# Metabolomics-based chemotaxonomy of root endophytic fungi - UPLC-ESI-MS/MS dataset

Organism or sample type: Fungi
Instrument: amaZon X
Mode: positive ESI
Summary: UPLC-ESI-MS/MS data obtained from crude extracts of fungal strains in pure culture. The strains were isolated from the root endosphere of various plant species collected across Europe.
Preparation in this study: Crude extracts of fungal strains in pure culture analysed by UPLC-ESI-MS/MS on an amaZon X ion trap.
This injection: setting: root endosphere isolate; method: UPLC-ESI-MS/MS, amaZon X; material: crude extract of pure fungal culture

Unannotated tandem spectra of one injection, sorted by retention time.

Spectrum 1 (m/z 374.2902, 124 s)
-----
357.0536(7)
319.0364(15)
318.0666(100)
275.1456(14)
274.0541(91)
-----

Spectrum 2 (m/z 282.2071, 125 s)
-----
265.2592(87)
263.2962(27)
248.2409(13)
247.2295(100)
225.9974(45)
218.9552(23)
163.1575(14)
149.1265(27)
135.1395(26)
121.1297(19)
-----

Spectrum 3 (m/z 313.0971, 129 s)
-----
296.0959(40)
295.0735(100)
293.9707(46)
285.8342(29)
269.0916(35)
257.2436(51)
253.9552(35)
251.8387(27)
175.0737(26)
146.9385(27)
-----

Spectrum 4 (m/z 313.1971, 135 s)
-----
297.0787(64)
295.1878(100)
294.2496(44)
263.3200(63)
257.0862(64)
239.1562(57)
220.8453(83)
217.0683(37)
173.0779(50)
137.1305(73)
-----

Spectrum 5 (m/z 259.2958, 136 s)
-----
242.0635(49)
241.0112(31)
236.9699(29)
235.7827(71)
217.9417(60)
197.1089(50)
187.9902(28)
187.0598(54)
173.9613(100)
147.0964(30)
-----

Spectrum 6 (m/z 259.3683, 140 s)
-----
241.0831(58)
240.0007(83)
236.8462(33)
235.8212(23)
230.9324(28)
215.8263(22)
195.0004(37)
183.9592(25)
173.9493(100)
109.1154(28)
-----

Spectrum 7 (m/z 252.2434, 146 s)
-----
233.8932(10)
233.1561(12)
232.8598(10)
206.9753(10)
206.0876(49)
192.0427(100)
178.0660(63)
164.0258(23)
159.9895(21)
116.0680(20)
-----

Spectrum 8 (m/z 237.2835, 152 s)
-----
195.0298(15)
176.9415(7)
150.0114(11)
118.0551(100)
108.0223(7)
-----

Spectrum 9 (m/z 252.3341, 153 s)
-----
233.8840(5)
232.1059(29)
220.9911(5)
206.0541(54)
192.0621(100)
178.0604(40)
164.0320(17)
160.0477(14)
134.9906(5)
116.0519(32)
-----

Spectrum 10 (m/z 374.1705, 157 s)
-----
357.0314(7)
355.1761(4)
346.0797(5)
319.0380(13)
318.0484(93)
275.0764(16)
274.0662(100)
-----

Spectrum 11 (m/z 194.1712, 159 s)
-----
191.8657(100)
175.8428(74)
175.1797(24)
175.0289(72)
173.8957(22)
163.9271(16)
146.0251(11)
145.8718(28)
135.0173(7)
-----

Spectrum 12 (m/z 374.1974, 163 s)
-----
357.0166(5)
354.9785(6)
319.0568(14)
318.0452(99)
275.0851(9)
274.0569(100)
-----

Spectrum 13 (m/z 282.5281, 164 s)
-----
265.1722(80)
264.0606(24)
263.0977(20)
247.2603(100)
236.9518(21)
226.0543(95)
218.9741(38)
177.0676(21)
169.1269(19)
149.0847(30)
-----

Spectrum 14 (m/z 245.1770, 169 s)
-----
229.0528(36)
228.1804(19)
225.0758(55)
217.0149(89)
216.1469(20)
203.8970(19)
202.8033(28)
172.0303(20)
159.0632(29)
120.1170(100)
-----

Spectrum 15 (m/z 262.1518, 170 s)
-----
244.0772(27)
233.8697(67)
221.8786(26)
217.9548(42)
216.9442(27)
203.8988(60)
189.9057(68)
175.9311(74)
157.9254(100)
129.9949(28)
-----

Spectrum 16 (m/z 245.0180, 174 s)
-----
243.2411(24)
225.0683(35)
217.0700(50)
212.2407(37)
203.0189(45)
199.1140(51)
186.9714(100)
176.0843(24)
172.9933(29)
120.0583(75)
-----

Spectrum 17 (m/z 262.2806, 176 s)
-----
235.0051(51)
233.9916(100)
233.0006(22)
217.9621(40)
216.9622(18)
203.9182(58)
194.0298(20)
189.8497(41)
175.9230(65)
157.9360(93)
-----

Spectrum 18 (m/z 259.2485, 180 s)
-----
257.2979(29)
241.8961(26)
240.2056(34)
239.0456(41)
235.7923(35)
201.8719(21)
187.9281(20)
173.9556(100)
136.9905(20)
130.0412(23)
-----

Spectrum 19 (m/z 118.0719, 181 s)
-----
100.7412(100)
-----

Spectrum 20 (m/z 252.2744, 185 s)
-----
233.0147(11)
232.1921(12)
227.9033(12)
224.8082(8)
217.2404(8)
206.0558(69)
192.0591(100)
178.0649(57)
164.0576(27)
116.0966(27)
-----

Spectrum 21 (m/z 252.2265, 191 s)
-----
233.9890(10)
233.0542(83)
232.0838(18)
215.0047(29)
206.0695(65)
192.0309(100)
178.0540(50)
173.0874(11)
164.0431(19)
160.0372(11)
-----

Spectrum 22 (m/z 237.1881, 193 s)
-----
195.0432(15)
177.0339(11)
149.9980(8)
118.0490(100)
-----

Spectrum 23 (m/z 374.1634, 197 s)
-----
356.9855(8)
319.0538(14)
318.0474(100)
275.0586(17)
274.0770(97)
-----

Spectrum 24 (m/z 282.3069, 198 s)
-----
265.2610(65)
264.0668(19)
263.1755(30)
247.2956(81)
236.9213(18)
226.0400(100)
218.9673(74)
205.1560(22)
149.1572(19)
135.1263(13)
-----

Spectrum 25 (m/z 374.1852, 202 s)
-----
356.9985(5)
356.2002(4)
319.0567(9)
318.0359(95)
275.0878(16)
274.0451(100)
-----

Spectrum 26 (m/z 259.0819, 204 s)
-----
246.9099(29)
241.7687(34)
240.1335(46)
239.1335(33)
235.7559(42)
230.2130(30)
229.0414(40)
217.9359(30)
173.9872(100)
103.0964(68)
-----

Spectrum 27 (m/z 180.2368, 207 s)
-----
163.0685(31)
162.8426(24)
161.0916(8)
160.8862(10)
160.0460(34)
152.0328(100)
-----

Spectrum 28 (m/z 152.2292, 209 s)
-----
149.8979(13)
149.6984(4)
132.0839(100)
-----

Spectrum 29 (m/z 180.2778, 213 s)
-----
163.0397(19)
162.1318(100)
160.9633(17)
160.1218(12)
159.9000(30)
153.1465(9)
138.0636(9)
117.0302(5)
112.0917(24)
-----

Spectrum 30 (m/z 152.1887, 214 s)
-----
134.9801(13)
133.8916(20)
132.9586(86)
131.8854(17)
109.1015(100)
-----

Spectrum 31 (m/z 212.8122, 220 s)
-----
198.9906(41)
195.1158(39)
193.9600(35)
193.1599(56)
183.0707(90)
175.1469(33)
173.8658(21)
167.1769(100)
166.0588(38)
156.1139(67)
-----

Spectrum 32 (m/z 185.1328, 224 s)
-----
169.1774(46)
167.1770(56)
165.0165(69)
163.8967(48)
159.8812(78)
154.9908(100)
142.9223(55)
141.9451(47)
140.9628(92)
138.0530(49)
-----

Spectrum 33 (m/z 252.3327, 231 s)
-----
233.9799(9)
233.1398(19)
232.0639(14)
207.0276(9)
206.0641(68)
192.0753(100)
191.0182(12)
178.0631(63)
164.1189(18)
116.0564(20)
-----

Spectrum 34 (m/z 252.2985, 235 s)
-----
233.9716(6)
233.0876(11)
232.0565(15)
227.9113(7)
216.0798(6)
206.1165(47)
192.0352(100)
178.1064(52)
164.0145(17)
116.0139(12)
-----

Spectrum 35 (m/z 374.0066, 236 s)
-----
357.1241(11)
356.0562(6)
355.1216(20)
327.1546(9)
319.0732(14)
318.0305(87)
275.0187(13)
274.0697(100)
-----

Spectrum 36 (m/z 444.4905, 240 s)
-----
436.1193(10)
429.2362(46)
428.2563(17)
427.2460(19)
426.2433(100)
425.2919(10)
424.2416(7)
408.1503(9)
382.8812(7)
310.1385(9)
-----

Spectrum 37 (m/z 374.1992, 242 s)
-----
357.0322(6)
356.0899(10)
355.1569(28)
327.1498(13)
319.0921(14)
318.0415(100)
275.0643(16)
274.0893(90)
-----

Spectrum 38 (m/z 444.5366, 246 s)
-----
429.0458(54)
427.2105(41)
426.2428(100)
425.0800(30)
416.0518(30)
398.0043(54)
370.7844(44)
368.8017(35)
290.9394(63)
262.9857(30)
-----

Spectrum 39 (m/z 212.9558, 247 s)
-----
195.0123(24)
194.2321(31)
194.0262(39)
193.1260(100)
183.2222(42)
175.0808(86)
156.1161(66)
148.1360(40)
133.0843(58)
100.0498(23)
-----

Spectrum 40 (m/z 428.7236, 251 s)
-----
414.2461(16)
413.2372(75)
412.2665(41)
411.2295(20)
410.3004(100)
398.3226(39)
396.3078(17)
384.1992(18)
310.1152(19)
206.0501(22)
-----

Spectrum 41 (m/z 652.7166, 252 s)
-----
441.1708(19)
440.1995(100)
409.2686(10)
245.1260(11)
244.1014(81)
-----

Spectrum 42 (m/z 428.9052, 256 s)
-----
413.1556(33)
412.1821(71)
411.2059(58)
410.2176(53)
398.2318(100)
387.1591(31)
383.0110(27)
367.8633(27)
340.1725(26)
310.1184(38)
-----

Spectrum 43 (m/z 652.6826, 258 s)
-----
641.8315(9)
634.2428(10)
633.7363(8)
633.0338(11)
607.0413(9)
441.2096(11)
440.2003(100)
409.2379(10)
245.0680(16)
244.0813(60)
-----

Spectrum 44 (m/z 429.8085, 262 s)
-----
428.2679(100)
414.2310(10)
413.2695(17)
411.9795(11)
411.0025(16)
410.1838(25)
402.8278(8)
381.9684(13)
338.1426(10)
310.1730(26)
-----

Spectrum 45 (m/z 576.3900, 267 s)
-----
462.2056(26)
461.2453(100)
439.2583(15)
392.1401(7)
327.1365(17)
326.1593(91)
251.1139(55)
223.0920(12)
211.1324(51)
183.1380(28)
-----

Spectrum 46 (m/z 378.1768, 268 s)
-----
351.0805(5)
350.0808(25)
335.1046(18)
334.1130(100)
332.0914(8)
322.0890(6)
278.0342(8)
234.9571(4)
208.0296(4)
171.9803(10)
-----

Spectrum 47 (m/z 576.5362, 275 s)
-----
560.2826(11)
559.0485(11)
534.1047(11)
462.2481(13)
461.2205(100)
439.3102(10)
326.1571(89)
251.1113(53)
211.1531(38)
183.1516(19)
-----

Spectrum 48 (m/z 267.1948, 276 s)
-----
250.0245(7)
249.0836(100)
247.9682(4)
247.0728(19)
239.1130(5)
236.8128(8)
221.0694(6)
220.8169(5)
218.9822(13)
152.1155(4)
-----

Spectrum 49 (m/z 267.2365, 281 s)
-----
250.0526(12)
249.0615(100)
247.1687(62)
246.7344(22)
231.0670(13)
221.0901(16)
218.9745(29)
207.9296(12)
174.9902(14)
165.1129(11)
-----

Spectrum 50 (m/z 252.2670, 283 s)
-----
233.9314(10)
233.0207(29)
232.1027(30)
209.0755(18)
206.0925(83)
192.0714(100)
178.0516(59)
164.0894(31)
159.9984(12)
116.0562(19)
-----

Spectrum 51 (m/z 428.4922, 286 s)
-----
413.2099(100)
412.1671(33)
410.3545(34)
398.1845(24)
396.8524(26)
372.0534(25)
310.2001(39)
267.1237(67)
223.0815(24)
173.0903(35)
-----

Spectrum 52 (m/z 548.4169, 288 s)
-----
532.1804(29)
531.1530(97)
513.1344(16)
504.2651(28)
503.2361(100)
502.1735(10)
248.9898(12)
221.0857(12)
205.0671(17)
177.0789(8)
-----

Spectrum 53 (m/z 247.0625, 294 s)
-----
231.0854(33)
228.9482(19)
228.1409(68)
227.1156(23)
219.1469(31)
217.0902(85)
200.1155(19)
177.0531(22)
173.0845(19)
120.1194(100)
-----

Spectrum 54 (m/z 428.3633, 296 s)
-----
426.2785(100)
412.2559(43)
411.0996(47)
410.2133(80)
409.9898(47)
409.0721(83)
399.1605(52)
396.3589(35)
381.9893(66)
247.0461(48)
-----

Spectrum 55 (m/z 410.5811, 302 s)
-----
395.2359(90)
394.2533(100)
393.1857(23)
392.2163(62)
391.0395(16)
337.1288(20)
283.1226(54)
267.1148(18)
190.0516(20)
131.9904(15)
-----

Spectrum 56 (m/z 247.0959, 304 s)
-----
228.1606(16)
226.9212(30)
218.0565(21)
217.0454(80)
203.8104(17)
203.0551(20)
200.8723(19)
184.1367(26)
126.0662(100)
120.0511(37)
-----

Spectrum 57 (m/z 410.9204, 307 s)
-----
397.1818(56)
396.2740(41)
394.2903(37)
393.1413(36)
391.2441(47)
382.0141(44)
289.0779(34)
284.0880(38)
283.1571(100)
190.0915(45)
-----

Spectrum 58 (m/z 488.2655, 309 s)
-----
470.1017(29)
469.1594(31)
468.9296(21)
468.1276(18)
460.1653(27)
459.2319(100)
443.2176(19)
415.2081(47)
249.0105(20)
204.9131(20)
-----

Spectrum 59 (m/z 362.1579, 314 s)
-----
345.0783(20)
344.0459(100)
342.1650(5)
326.2117(13)
320.0674(8)
319.0687(42)
318.1223(5)
315.0720(4)
308.1777(4)
304.0174(4)
-----

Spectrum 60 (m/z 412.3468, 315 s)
-----
410.2567(100)
402.2162(19)
397.1111(30)
395.0818(29)
394.1456(43)
393.1457(66)
352.9445(18)
337.0561(23)
284.1022(17)
279.0635(22)
-----
